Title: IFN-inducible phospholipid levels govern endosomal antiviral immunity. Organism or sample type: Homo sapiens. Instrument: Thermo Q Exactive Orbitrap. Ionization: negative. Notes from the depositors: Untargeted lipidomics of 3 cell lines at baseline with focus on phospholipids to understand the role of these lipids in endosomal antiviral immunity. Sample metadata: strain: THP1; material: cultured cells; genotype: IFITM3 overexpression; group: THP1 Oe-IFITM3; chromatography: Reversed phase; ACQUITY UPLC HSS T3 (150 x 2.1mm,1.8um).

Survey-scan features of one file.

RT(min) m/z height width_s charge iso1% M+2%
9.47 656.1931 7.8e3 62 - - -
9.47 538.3214 7.1e3 9 - - -
9.47 474.3394 5.5e3 3 - - -
9.47 205.9283 4.9e3 10 - - -
9.47 600.2531 4.5e3 4 - - -
9.48 554.3850 7.6e4 7 1 32 11
9.48 494.3622 1.3e4 6 - - -
9.48 157.9005 7.0e3 84 - - -
9.48 325.3126 6.3e3 15 - - -
9.48 636.3883 5.5e3 5 - - -
9.48 183.1138 5.1e3 6 - - -
9.48 159.0660 4.8e3 15 - - -
9.49 162.0193 8.7e3 155 - - -
9.49 476.3272 7.8e3 10 - - -
9.49 538.1662 6.2e3 7 - - -
9.49 524.0952 5.1e3 11 - - -
9.49 684.3182 5.0e3 8 - - -
9.49 186.1580 5.0e3 5 - - -
9.49 506.1499 4.9e3 31 - - -
9.49 608.3676 4.7e3 6 - - -
9.50 183.0047 8.5e3 105 - - -
9.50 339.3281 5.0e3 19 - - -
9.51 532.3044 3.5e4 5 1 35 -
9.51 634.2721 1.2e4 4 - - -
9.51 839.4909 1.2e4 4 - - -
9.51 522.2748 1.2e4 5 - - -
9.51 235.1346 5.7e3 9 - - -
9.51 167.0710 4.8e3 10 - - -
9.52 549.2947 4.1e4 6 1 30 -
9.52 546.3202 3.5e4 5 1 26 -
9.52 536.1684 2.2e4 106 - - -
9.52 564.2425 9.6e3 4 - - -
9.52 614.3072 9.0e3 5 - - -
9.52 507.1493 6.6e3 31 - - -
9.52 631.2976 5.5e3 3 - - -
9.54 421.3007 6.8e3 24 - - -
9.54 422.0814 6.8e3 54 - - -
9.54 520.1789 6.5e3 17 - - -
9.54 311.1514 6.0e3 19 - - -
9.54 493.3679 5.4e3 4 - - -
